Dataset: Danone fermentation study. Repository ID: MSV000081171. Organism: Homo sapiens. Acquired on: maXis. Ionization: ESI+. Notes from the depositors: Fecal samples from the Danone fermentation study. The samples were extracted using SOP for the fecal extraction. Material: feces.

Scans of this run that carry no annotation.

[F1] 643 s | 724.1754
87.044 14
186.121 13
226.952 10
371.234 10
685.380 10
685.439 100
686.437 42
706.148 80
706.492 56
706.819 62
709.475 10
721.492 14
721.537 11
724.184 12

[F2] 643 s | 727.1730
685.440 9
686.448 3
706.152 13
706.484 14
706.821 9
707.152 4
724.492 2
724.820 30
725.151 59
725.494 100
725.588 13
727.173 3

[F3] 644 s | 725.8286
115.075 1
186.120 2
226.948 1
305.871 1
685.437 10
686.436 4
687.437 1
705.478 1
706.152 8
706.485 14
706.728 1
706.815 7
707.154 4
707.475 1
718.500 1
723.162 2
723.482 1
723.835 2
723.994 1
724.170 3
724.237 2
725.831 100

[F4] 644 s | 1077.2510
158.969 5
226.948 17
227.956 2
270.981 3
298.975 3
362.926 6
430.911 6
447.887 2
485.930 2
498.908 4
591.377 2
770.855 4
783.315 2
844.129 2
940.928 3
1024.711 3
1047.060 2
1047.735 3
1048.233 5
1052.706 4
1053.201 2
1053.250 3
1053.722 2
1073.232 3
1074.259 5
1075.558 3
1075.723 87
1077.245 100

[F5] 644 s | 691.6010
120.989 6
157.111 7
200.949 7
216.920 18
226.951 25
270.980 6
273.196 14
321.237 24
415.870 6
422.876 8
485.857 8
543.350 7
553.992 7
561.363 7
620.551 8
629.441 8
643.439 7
666.772 12
669.588 8
683.943 8
687.810 8
688.200 6
688.247 8
689.102 12
689.347 9
689.444 38
689.564 12
691.600 100

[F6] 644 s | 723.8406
226.954 10
247.832 9
409.763 10
447.295 9
685.434 100
686.438 34
706.145 63
706.483 43
706.821 34
721.456 10
721.516 17
723.840 29

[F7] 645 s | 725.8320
117.093 1
226.951 1
286.861 1
685.431 7
686.437 4
705.478 1
706.153 7
706.485 9
706.825 5
707.150 1
707.490 1
723.174 1
723.494 1
723.844 2
724.005 1
724.184 2
724.256 1
725.831 100

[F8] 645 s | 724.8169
158.963 3
175.132 3
389.250 4
505.337 4
563.387 4
685.436 26
686.435 9
706.152 16
706.482 22
706.771 3
706.816 5
707.044 3
707.156 6
721.563 3
723.156 3
724.821 100

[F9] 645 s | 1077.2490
158.962 3
226.950 11
265.964 2
352.892 2
362.924 11
430.914 2
451.293 2
486.843 2
498.882 2
719.955 2
770.846 3
805.552 2
906.834 3
1047.733 5
1048.228 2
1048.747 3
1052.709 2
1053.426 2
1054.256 2
1055.234 2
1073.251 2
1073.918 2
1074.171 2
1074.268 2
1074.763 3
1075.268 3
1075.727 70
1077.251 100

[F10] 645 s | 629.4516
149.136 12
158.964 22
175.151 7
175.949 5
176.980 5
200.954 5
226.950 22
233.078 33
249.197 7
299.308 6
302.291 5
309.291 6
337.100 9
353.911 6
356.281 7
376.148 8
397.382 11
429.306 7
469.314 7
585.407 6
602.904 8
608.659 8
608.714 7
619.263 6
625.911 7
626.404 9
626.542 7
629.456 100

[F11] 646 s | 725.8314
87.043 1
99.082 1
226.948 1
505.343 1
545.371 1
621.418 1
685.434 6
686.441 2
706.151 5
706.487 5
706.815 2
707.148 1
707.477 1
709.489 1
720.638 1
723.169 1
723.502 1
724.187 1
724.256 1
725.832 100

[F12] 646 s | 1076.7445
117.090 2
158.966 4
226.951 12
268.961 2
298.976 2
362.926 2
430.915 5
498.903 2
563.364 1
566.896 2
644.087 2
707.171 2
787.262 1
838.825 2
972.615 2
1047.205 2
1047.725 2
1048.243 2
1048.744 2
1052.714 2
1053.222 6
1054.211 2
1055.076 2
1073.758 2
1074.080 2
1074.264 2
1074.778 2
1076.747 100

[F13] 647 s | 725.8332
87.045 1
226.952 1
267.171 1
685.436 5
686.444 3
706.152 2
706.482 2
706.819 2
723.395 1
723.506 1
723.838 1
723.999 1
724.190 1
724.236 1
725.832 100

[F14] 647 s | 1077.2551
226.952 7
362.921 1
391.266 1
430.921 3
597.432 1
604.415 2
638.896 1
697.464 1
702.867 1
726.146 1
770.839 2
906.816 1
936.158 1
969.053 1
1031.617 1
1047.735 1
1048.228 1
1048.744 1
1049.242 2
1052.730 2
1052.808 1
1054.232 1
1074.265 2
1074.757 2
1075.254 1
1075.598 2
1075.726 31
1077.253 100

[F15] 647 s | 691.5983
108.092 5
175.151 5
181.085 5
184.984 4
216.921 7
217.077 4
226.951 16
307.195 5
311.297 5
321.236 36
358.072 4
372.223 4
375.245 4
381.082 4
384.342 4
413.288 4
420.888 14
513.944 4
633.974 5
655.413 4
669.670 5
688.151 5
688.470 10
689.145 4
689.446 12
689.505 8
689.994 6
691.605 100

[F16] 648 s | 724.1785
271.155 16
331.219 17
389.253 20
445.280 24
505.331 17
554.364 22
561.357 19
621.414 18
685.432 100
686.438 43
706.140 20
706.486 28
706.824 24
718.507 16
721.501 21
724.173 32

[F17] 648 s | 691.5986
81.030 3
101.071 8
181.955 3
226.951 13
254.957 3
267.850 3
321.237 28
323.244 6
353.228 4
353.907 3
362.924 3
411.251 3
484.967 4
622.493 3
663.240 4
667.463 5
667.556 3
672.420 4
672.452 4
676.924 5
679.145 4
683.454 3
686.473 4
688.067 5
688.643 4
689.446 16
690.004 3
691.605 100

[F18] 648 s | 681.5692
158.959 3
203.066 3
226.952 6
268.029 2
337.103 37
338.108 15
362.924 3
365.136 100
366.141 25
378.900 2
632.408 5
652.106 2
663.451 2
666.713 4
678.370 2
678.415 8
678.463 3
679.415 3
679.456 4
681.565 65

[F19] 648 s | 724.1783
99.081 17
226.953 24
306.213 22
447.287 23
503.314 26
621.414 27
679.459 17
685.429 100
686.442 41
706.150 32
718.846 16
720.516 19
721.505 16
722.548 18

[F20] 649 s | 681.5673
107.953 2
158.965 5
184.893 3
200.956 2
226.948 5
326.999 2
337.106 34
338.101 5
365.136 100
366.136 12
371.257 2
401.270 4
479.842 2
531.883 2
566.862 2
661.435 3
663.453 2
664.457 3
666.956 4
678.155 2
678.404 7
678.532 2
679.441 5
681.563 49

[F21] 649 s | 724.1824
87.046 20
215.150 19
226.948 18
247.832 19
267.181 17
344.901 16
383.266 17
438.290 24
467.303 19
621.423 21
679.469 18
685.439 100
686.434 25
719.171 17
721.513 21
722.488 17
724.180 64

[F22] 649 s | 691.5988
90.977 6
101.067 3
135.002 3
158.963 5
198.959 4
216.925 9
226.947 5
265.956 3
279.197 3
311.302 5
321.239 23
322.244 6
421.222 5
430.913 4
455.204 3
459.933 4
555.945 4
622.969 3
649.921 4
662.705 3
667.460 5
683.619 5
687.810 5
688.471 5
688.652 4
689.440 15
689.576 5
691.602 100

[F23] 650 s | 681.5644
135.007 4
139.145 3
226.954 3
233.187 3
270.981 4
284.256 3
337.049 3
337.104 58
338.112 8
365.052 3
365.136 87
366.142 25
378.912 4
406.956 3
641.931 3
642.952 3
659.922 3
661.792 3
663.453 9
666.202 3
677.414 3
678.411 9
678.504 5
679.414 4
679.450 5
679.500 3
679.598 5
681.569 100

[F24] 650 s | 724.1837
81.032 16
117.092 23
226.950 19
329.189 15
363.916 23
389.250 29
438.289 21
447.290 21
496.831 18
505.341 20
621.417 23
685.437 100
686.436 39
721.486 20

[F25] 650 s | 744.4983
135.000 3
150.129 7
158.967 4
226.955 3
270.978 5
362.924 3
401.225 3
430.908 3
540.891 3
676.595 11
677.591 3
720.504 2
724.826 4
725.105 4
725.145 9
725.306 2
725.497 99
725.701 3
725.836 100
725.951 4
726.073 5
726.171 69
726.433 3
726.501 25
726.849 4
742.121 3
742.512 5
744.506 40

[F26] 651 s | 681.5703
90.976 3
203.126 2
226.953 7
243.101 2
269.122 2
311.310 2
312.258 2
333.208 3
337.105 52
338.110 9
365.136 100
366.142 41
367.141 8
401.268 2
430.930 2
615.620 3
622.445 2
665.953 2
668.471 2
678.401 11
678.577 5
679.003 2
679.389 2
679.464 9
681.565 78

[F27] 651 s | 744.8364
150.125 2
226.951 2
430.922 2
676.590 4
724.815 6
725.155 2
725.499 89
725.698 3
725.833 100
726.079 3
726.168 62
726.500 25
726.838 8
742.502 3
744.838 16

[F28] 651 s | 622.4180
90.979 11
158.965 10
177.110 7
216.923 8
217.089 7
226.958 26
233.758 9
243.939 7
266.794 7
283.038 7
323.344 7
337.100 7
340.360 17
354.289 8
371.085 9
418.996 7
467.978 7
486.956 9
515.310 8
553.629 9
571.731 11
575.382 7
604.121 10
619.308 8
619.372 100
619.435 33
620.371 32
620.442 13

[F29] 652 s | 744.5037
226.953 7
430.908 4
610.482 2
676.585 4
724.756 2
724.805 2
725.143 2
725.499 93
725.620 3
725.833 100
725.938 2
726.167 54
726.500 23
726.835 7
729.614 2
741.493 3
744.500 41

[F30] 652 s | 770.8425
90.978 17
158.969 37
226.951 100
243.143 8
362.925 36
430.920 40
498.905 30
505.340 9
566.895 29
634.879 18
724.825 9
725.497 94
725.841 83
726.170 38
726.500 23
726.844 10
744.168 9
744.503 13
744.844 29
745.176 16
749.521 9
767.631 13
767.757 14
768.037 8
768.339 10
768.410 9
768.849 51
769.192 76

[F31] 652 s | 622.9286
132.966 9
149.016 9
198.084 9
216.912 9
224.073 9
226.886 11
226.949 41
238.250 11
259.035 9
306.198 13
311.289 12
349.182 9
420.889 19
422.907 10
552.136 10
555.015 11
572.701 10
573.366 17
619.370 69
619.445 27
619.525 12
620.368 66
620.424 30
620.515 12
620.609 12
621.365 25
621.419 21
622.928 100

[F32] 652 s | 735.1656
90.980 16
117.090 11
158.965 45
160.142 11
226.952 100
247.156 11
256.953 12
321.239 26
362.925 15
365.133 11
371.240 12
379.252 12
394.933 15
408.261 15
421.229 23
430.915 68
498.895 12
498.928 15
517.346 12
528.891 12
569.185 12
691.610 15
700.221 15
731.498 22
732.494 19
733.496 21
733.549 30
735.159 78

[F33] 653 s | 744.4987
150.131 2
226.949 5
287.192 2
430.918 2
472.912 2
676.568 2
725.017 2
725.257 3
725.337 2
725.498 85
725.612 3
725.753 5
725.833 100
725.929 2
726.164 60
726.500 28
726.743 2
726.841 9
727.185 2
742.502 3
744.501 46

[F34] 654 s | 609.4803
117.089 9
158.965 28
175.031 10
200.945 20
226.250 9
226.957 23
265.959 13
270.981 9
295.146 9
320.780 9
327.228 70
328.229 44
329.245 11
336.922 9
338.125 9
370.246 13
381.053 10
402.266 8
404.921 14
469.935 9
474.928 9
538.254 10
588.882 15
589.383 11
605.596 9
606.413 23
607.913 10
609.481 100

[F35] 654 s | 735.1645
87.045 5
90.976 11
132.990 5
158.967 10
217.905 5
226.951 66
228.821 5
362.922 18
392.881 6
421.227 12
430.916 21
498.897 12
566.888 8
673.720 6
682.464 7
686.608 6
689.443 14
691.596 9
698.456 7
710.156 5
731.493 5
731.664 6
731.834 11
732.513 5
733.497 16
733.585 8
735.168 100

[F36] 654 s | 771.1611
158.963 16
226.952 100
294.962 6
359.208 5
362.929 23
430.908 36
498.903 21
499.909 7
566.891 23
644.471 6
725.498 36
725.829 61
726.170 53
726.501 28
726.644 8
735.474 10
744.515 8
744.822 10
745.182 18
745.509 11
746.197 5
749.499 8
767.515 16
767.607 9
768.861 37
769.198 25
769.516 33
769.608 20

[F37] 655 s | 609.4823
90.979 10
101.077 8
158.961 18
195.804 11
200.928 11
200.955 42
226.947 28
271.983 8
282.265 8
283.270 9
293.262 12
313.193 13
325.382 10
327.230 45
335.225 9
336.924 10
337.107 17
353.323 8
404.908 9
429.196 8
469.928 8
472.903 14
579.312 8
588.055 12
606.369 9
606.419 22
607.506 8
609.489 100

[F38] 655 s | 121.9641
98.949 2
121.966 100

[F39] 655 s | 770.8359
158.963 13
159.967 5
226.952 100
362.931 17
430.913 28
461.343 5
498.898 36
566.888 24
618.217 5
634.875 9
634.996 6
719.516 5
725.501 52
725.830 47
726.171 29
726.491 17
726.833 5
744.164 11
744.500 39
744.831 42
745.178 10
745.242 5
745.510 11
745.846 5
767.594 5
768.591 6
768.851 27
769.184 32

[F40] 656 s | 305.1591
91.050 3
128.107 3
170.032 3
212.239 3
264.239 3
303.135 3
303.167 3
305.157 100

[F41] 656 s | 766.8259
101.072 90
102.075 10
158.962 9
226.953 100
362.927 41
421.226 8
430.914 33
498.901 23
566.899 9
634.873 13
725.498 63
725.836 93
726.171 43
726.503 13
744.169 34
744.502 56
744.829 47
745.054 10
745.182 35
745.497 22
753.941 9
763.517 11
763.596 18
763.851 9
764.191 17
764.511 10
764.541 12
764.859 11

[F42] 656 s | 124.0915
100.949 2
124.088 100

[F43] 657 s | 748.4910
226.953 4
703.532 2
725.498 81
725.724 3
725.831 100
726.166 67
726.501 31
726.835 14
727.178 4
727.479 3
744.501 24
744.836 30
745.173 27
745.507 12
745.592 2
745.848 10

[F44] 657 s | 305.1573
212.239 4
213.239 2
247.114 3
302.815 2
303.136 4
305.157 100

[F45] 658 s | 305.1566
91.057 6
103.079 2
212.235 4
245.122 4
248.144 2
301.055 1
303.143 4
305.156 100

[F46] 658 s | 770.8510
90.979 6
158.964 44
226.950 100
294.911 6
294.937 9
362.924 35
430.912 36
498.898 37
566.881 22
634.869 25
725.501 51
725.833 56
726.161 28
726.506 13
726.827 10
727.169 6
733.503 7
744.171 14
744.505 17
744.839 28
745.166 24
745.494 18
747.322 6
750.161 6
767.831 7
768.848 20
769.032 6
769.193 30

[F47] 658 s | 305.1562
91.054 4
133.099 1
151.117 1
189.021 3
212.235 4
221.020 2
241.118 2
257.272 1
263.132 2
283.035 1
303.111 3
303.146 3
305.157 100

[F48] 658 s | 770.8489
90.978 7
158.965 33
162.999 10
226.952 100
294.942 9
362.923 16
430.916 45
431.924 8
498.903 23
566.884 23
634.868 13
702.862 6
725.497 43
725.833 42
726.162 21
726.493 19
726.822 6
744.181 10
744.502 35
744.833 26
745.176 18
745.501 10
750.156 7
767.183 6
768.636 6
768.786 7
768.853 22
769.190 29

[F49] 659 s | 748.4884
226.950 4
703.523 4
724.836 3
725.143 3
725.414 3
725.498 82
725.833 100
726.168 79
726.308 2
726.500 26
726.600 2
726.837 19
727.175 4
744.163 5
744.498 32
744.836 47
745.175 38
745.508 18
745.834 9
746.146 4
746.177 4
746.519 3

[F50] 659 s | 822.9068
90.976 1
117.093 2
158.964 2
214.113 1
226.952 7
362.922 2
363.921 2
380.763 1
402.951 2
679.454 2
726.157 2
785.524 2
786.519 2
793.561 1
795.766 3
802.890 1
803.225 2
803.556 1
803.863 2
811.629 2
819.247 1
819.498 2
819.572 1
820.557 4
820.917 3
821.049 3
821.239 4
822.905 100

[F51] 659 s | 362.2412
90.977 33
158.936 2
158.964 49
226.952 65
227.955 3
228.952 1
243.098 3
268.253 1
275.924 2
294.922 2
294.944 1
295.095 2
295.192 2
312.183 1
319.139 3
332.370 2
344.219 1
359.213 2
360.249 1
360.359 3
362.241 100
